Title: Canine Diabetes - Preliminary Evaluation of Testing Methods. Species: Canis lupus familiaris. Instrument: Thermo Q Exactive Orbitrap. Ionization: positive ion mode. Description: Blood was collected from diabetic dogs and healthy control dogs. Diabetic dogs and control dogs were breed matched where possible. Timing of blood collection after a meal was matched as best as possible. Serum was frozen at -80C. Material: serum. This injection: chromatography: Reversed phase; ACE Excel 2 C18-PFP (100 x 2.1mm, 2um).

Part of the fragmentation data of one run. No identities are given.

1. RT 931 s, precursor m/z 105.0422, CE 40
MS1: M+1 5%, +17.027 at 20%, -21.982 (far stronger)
peakList = {64.0159: 100, 72.1032: 5, 96.0444: 7, 105.0449: 79}

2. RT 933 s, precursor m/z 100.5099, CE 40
peakList = {59.0606: 25, 60.0447: 100}

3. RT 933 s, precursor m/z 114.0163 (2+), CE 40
peakList = {54.0343: 19, 71.0290: 28, 73.0760: 13, 74.0600: 35, 80.0346: 11, 83.0605: 93, 90.0010: 62, 91.0007: 37, 99.0061: 100, 100.0058: 41, 119.9567: 11, 121.9661: 11, 137.9672: 12, 198.6184: 10}

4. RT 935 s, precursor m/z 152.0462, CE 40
peakList = {78.9988: 6, 88.0043: 86, 89.0021: 22, 97.0096: 100, 98.0072: 27, 106.0146: 10, 111.0202: 15, 115.9638: 24, 116.9719: 10, 117.9594: 6, 133.9745: 17, 138.9798: 5}

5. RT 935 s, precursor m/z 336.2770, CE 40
peakList = {86.0967: 51, 90.1014: 21, 124.9997: 30, 127.8818: 23, 184.0735: 100, 250.2533: 43}

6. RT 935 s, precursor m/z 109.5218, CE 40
peakList = {69.0449: 14, 71.9402: 8, 74.9976: 35, 84.0028: 20, 87.0039: 100, 96.0092: 27, 98.0134: 10}

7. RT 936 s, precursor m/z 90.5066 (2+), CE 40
peakList = {50.1769: 91, 57.2271: 87, 66.8035: 79, 67.2969: 99, 76.5059: 93, 78.7097: 82, 86.0054: 88, 97.5050: 100, 100.8536: 84, 141.7536: 96}

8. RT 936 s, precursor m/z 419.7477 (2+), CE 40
peakList = {70.2692: 6, 71.0729: 27, 81.0698: 7, 86.0964: 100, 92.0770: 7, 124.9997: 33, 140.9843: 8, 142.9999: 9, 155.0002: 13, 163.0154: 10, 174.9895: 9, 184.0733: 40, 478.3271: 37, 502.3219: 7}

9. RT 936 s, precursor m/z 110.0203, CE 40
peakList = {57.9352: 6, 69.0449: 8, 74.9973: 8, 84.0027: 7, 87.0041: 86, 88.0042: 66, 96.0095: 24, 97.0096: 100, 106.0150: 14}

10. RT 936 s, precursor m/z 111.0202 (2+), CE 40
peakList = {87.0041: 9, 88.0040: 52, 89.0021: 9, 97.0096: 100, 98.0070: 20, 99.5121: 9, 106.0150: 9, 115.9637: 38, 116.9716: 5, 117.9594: 5, 127.0711: 4, 133.9745: 23, 184.2395: 4, 218.8736: 5}

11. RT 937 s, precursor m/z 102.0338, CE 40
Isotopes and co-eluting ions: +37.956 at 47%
peakList = {59.0606: 23, 60.0447: 100, 61.0398: 7, 61.0479: 5}

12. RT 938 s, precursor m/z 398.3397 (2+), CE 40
peakList = {57.0702: 19, 81.0702: 16, 82.0650: 18, 86.0963: 60, 115.9639: 91, 124.9996: 32, 147.3324: 16, 184.0733: 100, 190.2047: 15, 220.5343: 20, 262.2537: 22, 264.2700: 18, 326.7155: 16, 700.4224: 20}

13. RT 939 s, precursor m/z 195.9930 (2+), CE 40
peakList = {51.9404: 29, 68.9429: 47, 71.9403: 17, 85.9454: 20, 95.0494: 19, 102.9485: 64, 103.9557: 19, 125.9639: 62, 126.9719: 18, 140.9522: 16, 143.9748: 47, 149.9616: 24, 155.9740: 100, 178.9904: 26}

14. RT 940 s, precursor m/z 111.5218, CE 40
peakList = {84.9197: 4, 87.9480: 5, 88.0042: 52, 89.0021: 19, 97.0095: 100, 98.0072: 53}

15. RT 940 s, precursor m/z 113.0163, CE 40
peakList = {59.9306: 9, 83.0605: 50, 88.9964: 10, 89.0017: 62, 90.0006: 13, 92.0821: 13, 98.0072: 100, 99.0069: 9}

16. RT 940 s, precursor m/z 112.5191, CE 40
peakList = {83.0602: 22, 89.0019: 57, 90.0009: 10, 98.0071: 100, 99.0059: 15, 107.0128: 12}

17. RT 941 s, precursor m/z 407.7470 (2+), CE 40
peakList = {57.0700: 24, 69.0699: 9, 71.0730: 10, 71.0855: 18, 86.0963: 80, 124.9996: 43, 131.0001: 8, 149.0229: 100, 163.0152: 9, 184.0732: 77, 189.0051: 18, 262.2534: 10, 264.2677: 9, 478.3269: 31}

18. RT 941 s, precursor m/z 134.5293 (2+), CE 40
peakList = {90.0007: 64, 91.0006: 37, 99.0059: 100, 100.0058: 60, 101.5085: 30, 102.5086: 18, 108.0117: 16, 110.5140: 12, 111.5135: 8, 119.9572: 19, 120.9652: 10, 121.9570: 11, 137.9674: 16, 139.9672: 7}

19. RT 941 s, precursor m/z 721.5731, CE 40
peakList = {64.0938: 15, 71.0083: 13, 86.0964: 26, 92.0827: 14, 124.9996: 17, 184.0734: 83, 365.8537: 16, 397.2723: 61, 397.3194: 15, 443.8491: 15, 690.5704: 17, 721.5682: 100}

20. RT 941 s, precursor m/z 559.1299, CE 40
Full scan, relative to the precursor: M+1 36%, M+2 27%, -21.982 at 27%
peakList = {128.8851: 10, 150.9753: 10, 207.0971: 11, 262.1490: 11, 295.2199: 12, 391.3771: 11, 559.1285: 100}

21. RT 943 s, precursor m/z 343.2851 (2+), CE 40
peakList = {50.1681: 7, 50.7179: 8, 59.8013: 8, 86.0966: 42, 120.2231: 9, 124.9999: 10, 184.0731: 100, 201.1559: 8, 207.2331: 8, 215.1014: 9, 246.7476: 8, 247.2928: 8, 264.2692: 39, 370.5889: 9}

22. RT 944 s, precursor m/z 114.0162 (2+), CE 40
peakList = {71.0290: 39, 74.0600: 43, 80.0345: 14, 83.0605: 54, 90.0008: 100, 91.0009: 65, 92.0827: 12, 99.0060: 97, 100.0058: 74, 119.9572: 14, 121.9565: 16, 121.9656: 14, 137.9675: 11, 139.9664: 11}

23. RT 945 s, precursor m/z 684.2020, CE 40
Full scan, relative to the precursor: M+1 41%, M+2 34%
peakList = {61.0170: 9, 73.0470: 14, 79.0797: 10, 91.0573: 100, 167.0551: 16, 429.0874: 10}

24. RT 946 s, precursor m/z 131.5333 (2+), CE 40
peakList = {88.0043: 61, 89.0020: 15, 97.0095: 100, 97.5115: 5, 98.0072: 26, 99.5121: 26, 100.5100: 6, 106.0146: 15, 108.5174: 15, 115.9641: 22, 116.9722: 8, 117.9593: 5, 133.9749: 15, 138.9798: 5}

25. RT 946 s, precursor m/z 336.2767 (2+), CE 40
peakList = {55.6762: 9, 81.0699: 11, 82.0651: 14, 86.0963: 62, 124.9998: 13, 184.0733: 100, 189.0062: 9, 221.2812: 9, 250.2526: 45, 280.0543: 9, 280.2063: 10, 357.8470: 9, 395.2148: 10, 534.3611: 11}

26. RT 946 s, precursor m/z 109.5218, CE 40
peakList = {69.0445: 10, 71.9403: 11, 72.9370: 6, 74.9976: 36, 84.0027: 17, 87.0039: 100, 96.0093: 25, 98.0134: 8}

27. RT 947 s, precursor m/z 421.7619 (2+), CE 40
peakList = {67.0544: 10, 69.0699: 9, 71.0731: 7, 71.0856: 12, 86.0965: 66, 95.0855: 7, 109.1013: 52, 124.9997: 10, 127.1117: 75, 149.0230: 100, 163.0159: 6, 184.0736: 27, 337.1640: 6, 506.3605: 10}

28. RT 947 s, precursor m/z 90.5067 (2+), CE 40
peakList = {69.2917: 97, 83.7071: 100, 84.6957: 89, 122.7758: 92, 134.4607: 91}

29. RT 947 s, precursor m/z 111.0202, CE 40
peakList = {69.0041: 6, 85.0734: 7, 88.0043: 70, 89.0021: 9, 97.0096: 100, 98.0073: 11, 102.0966: 6, 106.0146: 15}

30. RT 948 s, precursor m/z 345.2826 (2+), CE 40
peakList = {52.4279: 18, 60.5873: 15, 73.7300: 15, 82.0651: 29, 82.6967: 16, 86.0964: 27, 123.5406: 14, 124.9901: 19, 124.9990: 31, 184.0730: 100, 185.6697: 17, 250.2517: 39, 352.4955: 17, 372.5780: 17}

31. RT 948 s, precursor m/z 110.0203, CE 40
peakList = {74.9976: 18, 84.0027: 11, 87.0039: 100, 88.0042: 92, 96.0097: 10, 97.0096: 89}

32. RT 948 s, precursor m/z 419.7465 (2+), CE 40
peakList = {67.0546: 9, 71.0730: 13, 74.3965: 8, 86.0965: 100, 92.0836: 17, 124.9998: 34, 131.0001: 9, 167.0004: 9, 169.0155: 14, 174.9894: 10, 184.0736: 42, 478.3274: 36, 504.3438: 10, 506.3561: 9}

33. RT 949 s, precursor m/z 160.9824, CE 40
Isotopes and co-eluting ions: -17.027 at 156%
peakList = {78.9305: 28, 92.0835: 81, 120.0557: 100}

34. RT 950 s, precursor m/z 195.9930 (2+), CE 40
peakList = {51.9403: 21, 67.9351: 18, 68.9428: 25, 85.9457: 24, 102.9479: 70, 125.9642: 80, 131.9741: 20, 143.9748: 30, 149.9615: 66, 155.9743: 100, 178.9911: 53, 251.9190: 14, 318.1224: 14, 324.2941: 15}

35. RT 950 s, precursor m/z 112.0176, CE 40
peakList = {88.0043: 47, 89.0021: 44, 97.0094: 81, 98.0070: 100}

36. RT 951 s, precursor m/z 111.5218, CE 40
peakList = {88.0041: 79, 89.0021: 36, 96.0555: 6, 97.0096: 100, 98.0069: 85, 106.0142: 16}

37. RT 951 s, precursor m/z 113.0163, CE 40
peakList = {77.9189: 18, 83.0605: 59, 89.0021: 73, 90.0005: 59, 98.0015: 14, 98.0070: 100, 99.0061: 23}

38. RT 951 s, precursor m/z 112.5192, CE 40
peakList = {83.0602: 8, 89.0018: 65, 90.0009: 10, 97.0100: 7, 98.0073: 100, 99.0058: 26, 107.0128: 12}

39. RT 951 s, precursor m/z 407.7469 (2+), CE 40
peakList = {57.0702: 23, 60.0808: 10, 67.0543: 10, 71.0730: 14, 86.0965: 100, 92.0829: 11, 124.9997: 50, 131.0003: 14, 149.0237: 10, 157.0161: 9, 184.0734: 95, 189.0060: 24, 264.2692: 14, 478.3261: 73}

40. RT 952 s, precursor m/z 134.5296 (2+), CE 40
peakList = {90.0008: 49, 91.0007: 26, 99.0060: 100, 99.5082: 7, 100.0058: 49, 101.5086: 26, 102.5087: 16, 108.0111: 10, 109.0108: 9, 110.5138: 10, 119.9573: 18, 120.9651: 9, 121.9569: 10, 137.9674: 15}

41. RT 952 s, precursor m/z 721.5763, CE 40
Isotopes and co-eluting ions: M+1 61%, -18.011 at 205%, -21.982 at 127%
peakList = {65.9508: 13, 71.9426: 13, 86.0964: 33, 87.1102: 13, 171.2187: 13, 184.0735: 52, 397.2735: 75, 400.4307: 15, 407.2672: 14, 590.5876: 15, 631.6252: 17, 721.5800: 100}

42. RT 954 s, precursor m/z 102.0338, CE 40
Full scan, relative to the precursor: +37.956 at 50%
peakList = {59.0607: 27, 60.0447: 100, 61.0398: 8, 61.0481: 6}

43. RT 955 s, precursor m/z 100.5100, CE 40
peakList = {59.0606: 23, 60.0447: 100}

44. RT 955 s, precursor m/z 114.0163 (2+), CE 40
peakList = {71.0294: 40, 72.0808: 10, 73.0762: 20, 74.0601: 16, 80.0347: 12, 83.0605: 92, 90.0007: 95, 91.0008: 42, 99.0062: 100, 100.0056: 69, 119.9573: 20, 121.9662: 13, 139.9681: 12, 189.5077: 10}

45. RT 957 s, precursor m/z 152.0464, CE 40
peakList = {78.9989: 5, 88.0043: 88, 89.0020: 23, 97.0095: 100, 98.0072: 26, 100.0140: 4, 106.0146: 11, 111.0201: 13, 115.9638: 26, 116.9719: 9, 117.9594: 6, 133.9744: 17, 135.9698: 5, 138.9797: 6}

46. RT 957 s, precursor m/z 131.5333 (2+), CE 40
peakList = {88.0041: 59, 89.0018: 16, 97.0096: 100, 98.0072: 27, 99.5121: 22, 100.5101: 5, 106.0146: 14, 108.5175: 12, 115.9638: 20, 116.9718: 9, 117.9594: 4, 133.9745: 14, 138.9799: 4}

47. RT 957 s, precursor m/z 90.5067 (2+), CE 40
peakList = {59.0045: 78, 63.0264: 73, 73.1741: 100, 84.9506: 76, 131.2548: 94, 153.3204: 91, 154.6954: 88}

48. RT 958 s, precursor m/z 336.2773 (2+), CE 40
peakList = {55.9975: 10, 86.0966: 42, 120.3361: 9, 124.9997: 19, 167.9174: 11, 175.5979: 10, 184.0733: 100, 250.2529: 59, 259.6568: 11, 352.4334: 11, 449.7625: 11, 542.3458: 12, 581.8723: 11, 602.4246: 15}

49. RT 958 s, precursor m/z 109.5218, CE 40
peakList = {69.0450: 12, 71.9404: 9, 74.9976: 31, 84.0028: 23, 87.0039: 100, 96.0093: 23, 98.0132: 11}

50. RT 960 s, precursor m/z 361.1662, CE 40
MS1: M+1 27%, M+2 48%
peakList = {53.0716: 21, 106.8619: 22, 131.0001: 41, 140.9843: 100, 153.9923: 28, 244.1055: 31, 252.1202: 23, 297.1884: 25}

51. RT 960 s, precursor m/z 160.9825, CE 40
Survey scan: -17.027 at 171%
peakList = {120.0557: 100}

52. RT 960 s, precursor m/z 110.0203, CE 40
peakList = {74.9976: 9, 84.0031: 11, 87.0039: 63, 88.0041: 66, 97.0096: 100, 98.0137: 8}

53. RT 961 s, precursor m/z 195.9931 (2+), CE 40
peakList = {51.9402: 20, 57.7146: 20, 68.9429: 24, 72.9373: 21, 92.0836: 21, 102.9478: 84, 113.9635: 20, 125.9637: 87, 143.9746: 82, 149.9611: 22, 153.9595: 21, 155.9743: 100, 167.9712: 19, 178.9909: 59}

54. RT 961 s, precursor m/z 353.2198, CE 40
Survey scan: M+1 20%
peakList = {92.0754: 20, 124.0873: 22, 148.0868: 77, 154.1492: 11, 174.9904: 11, 184.0742: 28, 230.1392: 100, 264.2678: 17}

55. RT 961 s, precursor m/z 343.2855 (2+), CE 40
peakList = {52.7546: 15, 56.2924: 17, 69.2237: 15, 86.0967: 50, 160.5907: 17, 184.0734: 100, 224.4944: 16, 264.2697: 28, 378.8179: 17, 455.1086: 16, 565.7094: 18, 587.3301: 20, 597.9207: 15, 641.3841: 17}

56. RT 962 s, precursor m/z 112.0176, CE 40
peakList = {88.0041: 65, 89.0019: 23, 97.0096: 100, 98.0070: 90, 107.0120: 15}

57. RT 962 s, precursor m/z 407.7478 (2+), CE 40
peakList = {57.0702: 11, 71.0730: 25, 71.0856: 8, 81.0698: 10, 82.0652: 8, 86.0964: 100, 124.9998: 31, 149.0234: 11, 163.0160: 10, 184.0729: 85, 189.0062: 19, 262.2523: 12, 478.3263: 40, 479.3255: 9}

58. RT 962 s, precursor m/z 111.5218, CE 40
peakList = {88.0042: 80, 89.0018: 27, 97.0095: 100, 98.0072: 47, 106.0150: 12, 107.0120: 7, 109.9217: 6}

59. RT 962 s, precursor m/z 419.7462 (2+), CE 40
peakList = {71.0730: 11, 86.0965: 100, 92.0762: 30, 98.9844: 9, 124.9996: 24, 140.9843: 10, 160.8033: 6, 163.0159: 10, 167.0006: 7, 174.6570: 7, 184.0736: 31, 478.3285: 46, 548.2145: 7, 726.3638: 8}

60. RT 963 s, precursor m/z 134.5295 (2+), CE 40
peakList = {90.0008: 46, 91.0006: 30, 99.0060: 100, 100.0058: 51, 101.5086: 25, 102.5087: 16, 108.0114: 11, 109.0113: 9, 110.5138: 9, 111.5136: 8, 119.9571: 16, 120.9649: 8, 121.9571: 10, 137.9675: 14}

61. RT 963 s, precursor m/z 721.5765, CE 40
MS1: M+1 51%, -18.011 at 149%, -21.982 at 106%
peakList = {60.0246: 13, 86.0963: 59, 124.9999: 16, 184.0732: 58, 236.1848: 17, 265.7528: 14, 335.7954: 15, 352.9050: 15, 397.2730: 57, 441.8860: 14, 721.5787: 100}

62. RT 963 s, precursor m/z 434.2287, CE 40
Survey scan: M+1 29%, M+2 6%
peakList = {59.0314: 25, 61.0107: 24, 62.9900: 6, 73.0469: 11, 75.0262: 24, 77.0418: 100, 79.0210: 30, 91.0575: 60, 93.0367: 65, 95.0160: 9, 100.0575: 9, 105.0730: 11, 116.0525: 6, 411.2148: 23}

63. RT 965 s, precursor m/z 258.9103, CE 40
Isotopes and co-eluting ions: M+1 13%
peakList = {56.1292: 100, 76.9331: 94, 101.1356: 90, 130.4139: 98, 174.6484: 89}

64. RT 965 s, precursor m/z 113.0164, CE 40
peakList = {72.9662: 10, 83.0602: 45, 89.0018: 10, 90.0008: 17, 98.0069: 100, 99.0057: 43}

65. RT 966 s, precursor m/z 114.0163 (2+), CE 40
peakList = {51.5570: 12, 54.0340: 19, 62.6699: 11, 70.0647: 11, 71.0291: 48, 74.0599: 23, 83.0606: 100, 90.0006: 68, 91.0006: 90, 91.9991: 15, 99.0060: 99, 100.0055: 56, 119.9569: 23, 120.9645: 12}

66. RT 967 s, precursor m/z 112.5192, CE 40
peakList = {53.9663: 6, 89.0020: 54, 89.9182: 5, 98.0074: 100, 99.0059: 7}

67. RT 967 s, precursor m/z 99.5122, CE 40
peakList = {56.0499: 85, 57.0451: 100, 58.0653: 89, 72.0443: 56}

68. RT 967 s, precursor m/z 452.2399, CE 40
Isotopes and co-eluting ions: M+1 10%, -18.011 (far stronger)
peakList = {59.0317: 11, 61.0107: 13, 75.0263: 8, 77.0417: 100, 79.0212: 42, 86.0966: 10, 91.0575: 33, 92.9785: 6, 93.0368: 47, 180.9470: 6, 201.0823: 7, 206.9610: 7, 276.9208: 7, 452.2391: 94}

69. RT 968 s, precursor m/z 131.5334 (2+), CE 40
peakList = {88.0043: 61, 89.0021: 16, 97.0095: 100, 97.5117: 4, 98.0072: 27, 99.5121: 22, 100.5099: 5, 106.0146: 15, 108.5175: 13, 115.9641: 21, 116.9722: 8, 117.9594: 5, 133.9745: 13, 138.9798: 4}

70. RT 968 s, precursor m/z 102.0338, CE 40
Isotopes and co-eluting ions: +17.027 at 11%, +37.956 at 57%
peakList = {59.0607: 27, 60.0447: 100, 61.0398: 6, 61.0479: 5}

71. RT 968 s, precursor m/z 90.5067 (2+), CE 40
peakList = {55.0122: 88, 59.6722: 90, 103.1620: 94, 114.8858: 100, 125.7703: 86, 131.0877: 91, 165.0791: 94}

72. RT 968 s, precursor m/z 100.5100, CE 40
peakList = {59.0606: 28, 60.0447: 100}

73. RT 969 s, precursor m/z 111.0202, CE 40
peakList = {88.0042: 44, 89.0014: 9, 97.0095: 100, 98.0070: 27, 106.0146: 23}

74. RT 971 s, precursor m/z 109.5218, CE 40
peakList = {65.9923: 9, 69.0448: 8, 71.9404: 12, 74.9976: 34, 77.9984: 6, 84.0028: 23, 86.0065: 7, 87.0040: 100, 96.0092: 23, 98.0134: 12}

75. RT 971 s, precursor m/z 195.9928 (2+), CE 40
peakList = {51.9405: 19, 68.9429: 32, 83.9297: 16, 84.9375: 16, 102.9481: 34, 113.8897: 16, 125.9642: 61, 141.9580: 17, 143.9748: 20, 149.9621: 16, 155.9744: 100, 178.9900: 15, 271.6532: 17, 391.0872: 17}

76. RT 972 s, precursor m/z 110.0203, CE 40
peakList = {74.9976: 18, 81.9662: 9, 87.0040: 100, 88.0044: 59, 97.0095: 73, 106.9163: 9}

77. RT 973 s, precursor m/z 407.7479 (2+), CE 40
peakList = {57.0702: 13, 71.0728: 15, 81.0701: 10, 82.0651: 10, 86.0967: 69, 98.9841: 10, 125.0003: 37, 149.0236: 22, 184.0729: 100, 262.2523: 12, 264.2690: 12, 386.0132: 11, 768.2309: 11, 804.6407: 13}

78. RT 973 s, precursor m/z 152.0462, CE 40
peakList = {78.9988: 6, 88.0043: 90, 89.0020: 20, 97.0096: 100, 98.0072: 27, 100.0141: 5, 106.0146: 10, 111.0202: 14, 115.9638: 25, 116.9718: 10, 117.9594: 5, 133.9745: 17, 135.9696: 5, 138.9797: 5}

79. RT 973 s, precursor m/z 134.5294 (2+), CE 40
peakList = {90.0007: 42, 91.0007: 27, 99.0060: 100, 100.0058: 51, 101.5086: 28, 102.5082: 12, 108.0115: 17, 109.0109: 9, 110.5137: 14, 111.5139: 9, 119.9572: 16, 120.9654: 8, 121.9570: 8, 137.9674: 14}

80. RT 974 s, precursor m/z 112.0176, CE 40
peakList = {88.0044: 80, 89.0021: 52, 97.0097: 100, 98.0074: 81}

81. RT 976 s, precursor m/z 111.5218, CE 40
peakList = {56.9714: 5, 88.0042: 61, 89.0018: 34, 97.0097: 100, 98.0070: 41, 106.0146: 9}

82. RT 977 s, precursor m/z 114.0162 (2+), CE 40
peakList = {71.0291: 14, 74.0602: 14, 83.0605: 54, 90.0008: 45, 91.0009: 45, 92.0753: 20, 99.0060: 100, 100.0059: 15, 108.0115: 11, 111.5140: 11, 123.9644: 13, 137.5351: 10, 196.0433: 10, 218.6134: 10}

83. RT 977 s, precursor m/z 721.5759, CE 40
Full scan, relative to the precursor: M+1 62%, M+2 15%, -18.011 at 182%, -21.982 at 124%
peakList = {86.0964: 25, 89.9550: 12, 95.9726: 11, 125.0003: 24, 184.0733: 100, 397.2733: 72, 503.0533: 14, 721.5712: 96}

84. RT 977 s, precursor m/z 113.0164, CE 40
peakList = {83.0606: 16, 89.0018: 67, 98.0070: 100, 99.0060: 22}

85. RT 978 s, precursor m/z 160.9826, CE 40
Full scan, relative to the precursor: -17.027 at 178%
peakList = {120.0554: 100}

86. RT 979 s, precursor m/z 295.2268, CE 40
peakList = {69.9161: 76, 81.0706: 100, 101.0840: 91, 194.0514: 81, 235.0048: 81}

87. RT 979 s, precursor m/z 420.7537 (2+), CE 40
peakList = {71.0728: 12, 86.0964: 100, 116.9842: 10, 124.9996: 18, 140.9840: 12, 163.0159: 17, 184.0733: 34, 365.6781: 10, 478.3308: 15, 479.3303: 13, 504.3410: 10, 506.3561: 10, 552.0752: 10, 597.4222: 10}

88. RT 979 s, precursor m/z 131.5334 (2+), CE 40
peakList = {88.0043: 60, 89.0020: 15, 97.0095: 100, 97.5116: 5, 98.0072: 25, 99.5120: 24, 100.5099: 4, 106.0146: 15, 108.5174: 13, 115.9641: 22, 116.9721: 8, 117.9594: 6, 133.9748: 14, 138.9798: 4}

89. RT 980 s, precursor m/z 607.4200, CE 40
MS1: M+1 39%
peakList = {89.8690: 8, 118.0544: 6, 137.0969: 10, 165.0905: 100, 306.1261: 7}

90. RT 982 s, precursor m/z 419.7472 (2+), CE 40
peakList = {71.0733: 12, 86.0965: 100, 124.9997: 18, 130.9995: 12, 140.9842: 20, 149.0229: 12, 163.0155: 17, 184.0732: 43, 189.0051: 11, 378.3842: 12, 391.7264: 12, 432.8209: 12, 439.2777: 11, 478.3271: 26}

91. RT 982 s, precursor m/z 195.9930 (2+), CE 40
peakList = {51.9402: 24, 67.9348: 22, 68.9429: 28, 90.0402: 21, 102.9486: 100, 125.9642: 70, 126.9720: 24, 143.9748: 23, 149.9621: 72, 155.9751: 84, 167.9727: 24, 178.9909: 45, 206.2502: 22, 341.2345: 19}
